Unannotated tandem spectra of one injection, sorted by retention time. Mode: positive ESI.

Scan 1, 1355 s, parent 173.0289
data <- data.frame(x = c(116.9663, 130.9821, 144.9977, 156.9977, 159.0134, 173.0291),
  rel_int = c(5, 9, 10, 6, 100, 28))

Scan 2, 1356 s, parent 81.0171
data <- data.frame(x = c(54.0422, 63.0066, 64.0144, 64.9859, 65.9937, 79.0543, 81.0171),
  rel_int = c(1, 21, 5, 3, 60, 3, 100))

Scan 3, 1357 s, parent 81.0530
data <- data.frame(x = c(53.0389, 54.0423, 63.0067, 64.0145, 64.9859, 65.9937, 79.0543, 81.0530),
  rel_int = c(1, 1, 10, 2, 1, 28, 2, 100))

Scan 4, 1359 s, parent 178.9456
data <- data.frame(x = c(50.9050, 62.9819, 85.9442, 88.0007, 148.9353, 165.0067, 178.9459),
  rel_int = c(2, 4, 2, 2, 71, 5, 100))

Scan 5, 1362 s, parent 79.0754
data <- data.frame(x = c(61.0108, 62.0187, 62.9901, 63.9979),
  rel_int = c(34, 8, 3, 100))

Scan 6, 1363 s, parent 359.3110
data <- data.frame(x = c(51.0706, 79.0263, 207.9115, 235.1669, 236.2565, 287.1451, 327.0993, 359.3091),
  rel_int = c(34, 32, 100, 34, 34, 38, 78, 81))

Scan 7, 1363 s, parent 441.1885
data <- data.frame(x = c(57.0702, 74.0220, 90.9769, 116.8856, 146.9454, 171.0054, 201.8267, 276.1310, 288.2821, 305.1701, 315.1563, 373.1198, 411.0364, 411.0659),
  rel_int = c(23, 15, 25, 15, 15, 41, 18, 19, 16, 20, 100, 21, 19, 19))

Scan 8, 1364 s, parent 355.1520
data <- data.frame(x = c(57.0701, 73.0468, 82.9449, 90.9767, 91.0575, 136.1728, 142.9388, 149.9037, 199.9647, 232.1589, 254.8331, 285.0096, 287.1975, 355.1529),
  rel_int = c(2, 3, 2, 2, 7, 2, 53, 2, 2, 2, 2, 5, 2, 100))

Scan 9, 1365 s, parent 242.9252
data <- data.frame(x = c(52.0741, 69.9571, 73.9599, 93.8855, 106.9507, 127.9248, 129.9331, 166.1626, 178.1582, 180.0635),
  rel_int = c(15, 14, 13, 14, 100, 15, 14, 18, 16, 50))

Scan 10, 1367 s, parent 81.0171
data <- data.frame(x = c(53.0389, 63.0067, 64.0145, 64.9859, 65.9937, 79.0544, 81.0172),
  rel_int = c(1, 23, 5, 2, 61, 3, 100))

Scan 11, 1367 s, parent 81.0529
data <- data.frame(x = c(54.0423, 63.0067, 64.0145, 64.9859, 65.9937, 79.0544, 81.0530),
  rel_int = c(1, 12, 3, 1, 36, 2, 100))

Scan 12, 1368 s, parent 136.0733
data <- data.frame(x = c(51.8942, 52.0528, 136.0759),
  rel_int = c(26, 27, 100))

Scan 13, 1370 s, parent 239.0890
data <- data.frame(x = c(85.9107, 90.9769, 163.0720, 170.9802, 208.7592, 216.8811, 225.0430, 230.9160, 239.0893),
  rel_int = c(3, 4, 3, 7, 3, 3, 3, 3, 100))

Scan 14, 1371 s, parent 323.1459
data <- data.frame(x = c(81.0698, 144.9952, 151.9074, 208.8831, 220.8833, 221.0446, 269.1269, 323.1456),
  rel_int = c(4, 5, 3, 4, 5, 4, 3, 100))

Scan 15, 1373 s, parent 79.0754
data <- data.frame(x = c(61.0108, 62.0186, 62.9901, 63.9979),
  rel_int = c(33, 9, 4, 100))

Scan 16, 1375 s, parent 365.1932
data <- data.frame(x = c(137.1603, 145.8106, 146.1085, 169.1843, 185.0425, 203.0531, 237.9459, 262.2146, 307.2731, 331.7459, 341.0013, 365.1921),
  rel_int = c(15, 15, 13, 17, 42, 54, 13, 20, 18, 15, 14, 100))

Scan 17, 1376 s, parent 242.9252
data <- data.frame(x = c(62.9819, 68.0256, 72.0640, 77.0945, 84.0028, 84.9485, 106.9507, 141.9377, 180.0638, 197.0902, 215.0340),
  rel_int = c(16, 16, 14, 15, 13, 15, 100, 16, 53, 21, 19))

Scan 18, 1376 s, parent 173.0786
data <- data.frame(x = c(116.9664, 130.9821, 144.9978, 156.9978, 159.0134, 173.0788),
  rel_int = c(5, 9, 12, 8, 100, 91))

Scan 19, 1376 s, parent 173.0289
data <- data.frame(x = c(116.9664, 130.9821, 144.9978, 156.9978, 159.0134, 173.0291),
  rel_int = c(6, 10, 12, 5, 100, 27))

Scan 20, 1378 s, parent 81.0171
data <- data.frame(x = c(54.0422, 63.0067, 64.0145, 64.9859, 65.9937, 79.0543, 81.0172),
  rel_int = c(2, 22, 6, 2, 67, 3, 100))

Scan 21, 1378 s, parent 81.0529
data <- data.frame(x = c(63.0067, 64.0145, 64.9859, 65.9938, 79.0543, 81.0530),
  rel_int = c(14, 3, 2, 37, 2, 100))

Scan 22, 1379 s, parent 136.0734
data <- data.frame(x = c(54.9782, 86.0071, 125.1613, 136.0758),
  rel_int = c(20, 23, 23, 100))

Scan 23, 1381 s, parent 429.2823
data <- data.frame(x = c(56.0782, 73.0468, 91.0575, 156.9544, 167.0555, 174.8375, 195.1494, 196.1168, 207.0918, 207.8714, 252.7558, 270.2917, 359.0287, 387.2351, 429.2823),
  rel_int = c(1, 1, 2, 1, 2, 1, 1, 1, 4, 3, 1, 1, 6, 3, 100))

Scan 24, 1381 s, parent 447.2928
data <- data.frame(x = c(90.9768, 91.0574, 106.9507, 107.9669, 138.9079, 158.9642, 174.9383, 193.1835, 207.2334, 207.2454, 305.1487, 311.1252, 346.8205, 352.3100, 361.0269, 362.3667, 389.2514, 428.3587, 447.2929),
  rel_int = c(4, 1, 8, 1, 1, 4, 4, 1, 2, 2, 1, 1, 1, 1, 1, 1, 1, 1, 100))

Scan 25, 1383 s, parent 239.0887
data <- data.frame(x = c(93.1145, 142.0556, 147.1303, 150.1640, 165.1111, 170.9796, 207.0989, 239.0895),
  rel_int = c(3, 3, 3, 3, 3, 4, 4, 100))

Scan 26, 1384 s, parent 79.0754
data <- data.frame(x = c(61.0108, 62.0186, 62.9901, 63.9979),
  rel_int = c(35, 9, 4, 100))

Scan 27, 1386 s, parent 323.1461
data <- data.frame(x = c(60.0798, 98.0436, 171.0603, 207.1510, 323.1459),
  rel_int = c(4, 4, 4, 4, 100))

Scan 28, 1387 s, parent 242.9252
data <- data.frame(x = c(62.0062, 105.0335, 106.9507, 110.1008, 129.1445, 180.0635),
  rel_int = c(12, 12, 100, 11, 11, 49))

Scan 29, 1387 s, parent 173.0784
data <- data.frame(x = c(116.9663, 130.9820, 144.9977, 156.9976, 159.0134, 173.0788),
  rel_int = c(5, 9, 12, 6, 100, 83))

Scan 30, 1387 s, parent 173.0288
data <- data.frame(x = c(111.0445, 116.9664, 130.9820, 144.9978, 156.9977, 159.0134, 173.0292),
  rel_int = c(2, 5, 8, 12, 6, 100, 28))

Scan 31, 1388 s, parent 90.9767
data <- data.frame(x = c(55.9954, 65.0387, 73.0842),
  rel_int = c(27, 100, 38))

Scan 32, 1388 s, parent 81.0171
data <- data.frame(x = c(54.0422, 63.0067, 64.0145, 64.9858, 65.9937, 79.0543, 81.0172),
  rel_int = c(1, 20, 5, 2, 60, 3, 100))

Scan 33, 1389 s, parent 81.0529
data <- data.frame(x = c(54.0422, 63.0066, 64.0145, 64.9859, 65.9937, 79.0543, 81.0530),
  rel_int = c(1, 13, 3, 1, 36, 1, 100))

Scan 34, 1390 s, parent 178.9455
data <- data.frame(x = c(52.9278, 62.9821, 84.0053, 148.9354, 165.0068, 178.9459),
  rel_int = c(2, 2, 2, 79, 4, 100))

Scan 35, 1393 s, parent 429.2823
data <- data.frame(x = c(91.0576, 95.0417, 127.8905, 167.0556, 192.0509, 207.0919, 278.1089, 347.7439, 359.0277, 387.2349, 393.3816, 429.2824),
  rel_int = c(1, 1, 1, 1, 1, 4, 1, 1, 3, 2, 1, 100))

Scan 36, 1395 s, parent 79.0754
data <- data.frame(x = c(61.0108, 62.0187, 62.9901, 63.9979),
  rel_int = c(35, 8, 3, 100))

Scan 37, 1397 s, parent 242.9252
data <- data.frame(x = c(63.9175, 64.0635, 69.0719, 106.9507, 108.9426, 180.0634, 197.0897, 222.2415),
  rel_int = c(15, 13, 17, 100, 15, 33, 17, 14))

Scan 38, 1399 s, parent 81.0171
data <- data.frame(x = c(63.0067, 64.0145, 64.9859, 65.9937, 79.0543, 81.0172),
  rel_int = c(21, 5, 2, 62, 2, 100))

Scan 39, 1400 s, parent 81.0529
data <- data.frame(x = c(54.0422, 63.0067, 64.0145, 64.9859, 65.9937, 79.0544, 81.0530),
  rel_int = c(1, 13, 3, 1, 36, 2, 100))

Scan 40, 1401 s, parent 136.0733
data <- data.frame(x = c(78.8975, 136.0759),
  rel_int = c(27, 100))

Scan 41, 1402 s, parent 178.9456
data <- data.frame(x = c(62.9820, 84.0840, 103.0427, 107.9435, 148.9353, 165.0068, 178.9458),
  rel_int = c(5, 3, 3, 3, 78, 6, 100))

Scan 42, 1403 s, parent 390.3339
data <- data.frame(x = c(67.0852, 184.0197, 213.2039, 252.7179, 267.8132, 297.8843, 360.3239, 390.3331),
  rel_int = c(2, 2, 2, 2, 2, 3, 100, 4))

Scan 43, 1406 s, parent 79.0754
data <- data.frame(x = c(61.0109, 62.0187, 62.9901, 63.9979),
  rel_int = c(34, 8, 3, 100))

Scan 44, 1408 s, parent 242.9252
data <- data.frame(x = c(72.0789, 95.0857, 105.0337, 106.9509, 112.0485, 164.9245, 180.0633, 197.0898, 212.7513),
  rel_int = c(15, 21, 23, 100, 15, 15, 49, 15, 21))

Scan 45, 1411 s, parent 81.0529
data <- data.frame(x = c(53.0389, 54.0423, 63.0067, 64.0145, 64.9860, 65.9937, 79.0544, 81.0530),
  rel_int = c(1, 1, 12, 3, 1, 36, 4, 100))

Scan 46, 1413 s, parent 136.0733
data <- data.frame(x = c(79.0859, 91.1163, 136.0760),
  rel_int = c(26, 26, 100))

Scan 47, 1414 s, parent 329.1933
data <- data.frame(x = c(79.0309, 129.0182, 139.0028, 157.0132, 185.0811, 229.1040, 315.2034, 329.1932),
  rel_int = c(1, 3, 1, 1, 1, 1, 1, 100))

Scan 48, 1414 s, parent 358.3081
data <- data.frame(x = c(89.8949, 90.0882, 160.0621, 287.7833, 300.1845, 303.0701, 358.3083),
  rel_int = c(24, 23, 23, 26, 25, 28, 100))

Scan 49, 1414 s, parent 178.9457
data <- data.frame(x = c(62.9819, 88.0123, 96.8690, 117.1460, 137.0121, 143.0185, 148.9354, 165.0071, 169.2105, 178.9459),
  rel_int = c(3, 2, 2, 2, 4, 2, 80, 11, 2, 100))

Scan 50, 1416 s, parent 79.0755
data <- data.frame(x = c(61.0108, 62.0187, 62.9901, 63.9979),
  rel_int = c(35, 8, 4, 100))

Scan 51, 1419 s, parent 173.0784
data <- data.frame(x = c(116.9663, 130.9821, 144.9977, 156.9978, 159.0134, 173.0788),
  rel_int = c(6, 10, 11, 6, 100, 85))

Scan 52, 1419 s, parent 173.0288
data <- data.frame(x = c(116.9663, 130.9821, 144.9977, 156.9979, 159.0134, 173.0292),
  rel_int = c(6, 10, 13, 7, 100, 29))

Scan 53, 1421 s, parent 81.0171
data <- data.frame(x = c(54.0422, 63.0067, 64.0145, 64.9859, 65.9937, 79.0544, 81.0172),
  rel_int = c(2, 20, 5, 3, 62, 3, 100))

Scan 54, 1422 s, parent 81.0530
data <- data.frame(x = c(63.0067, 64.0145, 64.9859, 65.9937, 79.0544, 81.0530),
  rel_int = c(14, 3, 1, 40, 2, 100))

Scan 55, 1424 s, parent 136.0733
data <- data.frame(x = c(136.0218, 136.0621, 136.0759, 136.1124),
  rel_int = c(100, 23, 11, 20))

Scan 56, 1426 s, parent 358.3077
data <- data.frame(x = c(62.9764, 160.0600, 164.9424, 175.2185, 207.9970, 208.0068, 212.0265, 223.7933, 252.7584, 358.3054),
  rel_int = c(20, 20, 24, 21, 23, 48, 21, 20, 21, 100))

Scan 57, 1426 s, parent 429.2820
data <- data.frame(x = c(52.0521, 56.9163, 91.0574, 98.0186, 124.0476, 129.9223, 207.0921, 238.2256, 253.9621, 254.1509, 267.0626, 279.7537, 279.9308, 308.6944, 311.0186, 317.0331, 359.0287, 387.2349, 415.8717, 429.2827),
  rel_int = c(1, 1, 2, 1, 1, 1, 4, 1, 1, 1, 1, 1, 1, 1, 1, 1, 3, 5, 1, 100))

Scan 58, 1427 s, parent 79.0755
data <- data.frame(x = c(61.0109, 62.0187, 62.9901, 63.9979),
  rel_int = c(35, 8, 4, 100))

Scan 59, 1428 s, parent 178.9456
data <- data.frame(x = c(59.9798, 60.0088, 61.9398, 62.9820, 105.0821, 137.0119, 146.9968, 148.9353, 155.0223, 159.0078, 165.0070, 178.9459),
  rel_int = c(2, 2, 2, 3, 2, 9, 2, 71, 5, 2, 30, 100))

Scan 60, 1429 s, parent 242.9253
data <- data.frame(x = c(61.0478, 79.8712, 86.0482, 106.9508, 180.0637),
  rel_int = c(13, 14, 14, 100, 61))

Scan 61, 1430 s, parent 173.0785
data <- data.frame(x = c(116.9664, 130.9820, 144.9977, 156.9977, 159.0134, 173.0787),
  rel_int = c(5, 9, 12, 6, 100, 85))

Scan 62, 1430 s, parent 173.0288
data <- data.frame(x = c(116.9662, 130.9821, 144.9977, 156.9975, 159.0134, 173.0291),
  rel_int = c(5, 9, 11, 6, 100, 26))

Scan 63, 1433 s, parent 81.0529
data <- data.frame(x = c(54.0423, 63.0067, 64.0145, 64.9859, 65.9937, 79.0544, 81.0530),
  rel_int = c(1, 12, 3, 1, 38, 2, 100))

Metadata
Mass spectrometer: Q Exactive HF
Preparation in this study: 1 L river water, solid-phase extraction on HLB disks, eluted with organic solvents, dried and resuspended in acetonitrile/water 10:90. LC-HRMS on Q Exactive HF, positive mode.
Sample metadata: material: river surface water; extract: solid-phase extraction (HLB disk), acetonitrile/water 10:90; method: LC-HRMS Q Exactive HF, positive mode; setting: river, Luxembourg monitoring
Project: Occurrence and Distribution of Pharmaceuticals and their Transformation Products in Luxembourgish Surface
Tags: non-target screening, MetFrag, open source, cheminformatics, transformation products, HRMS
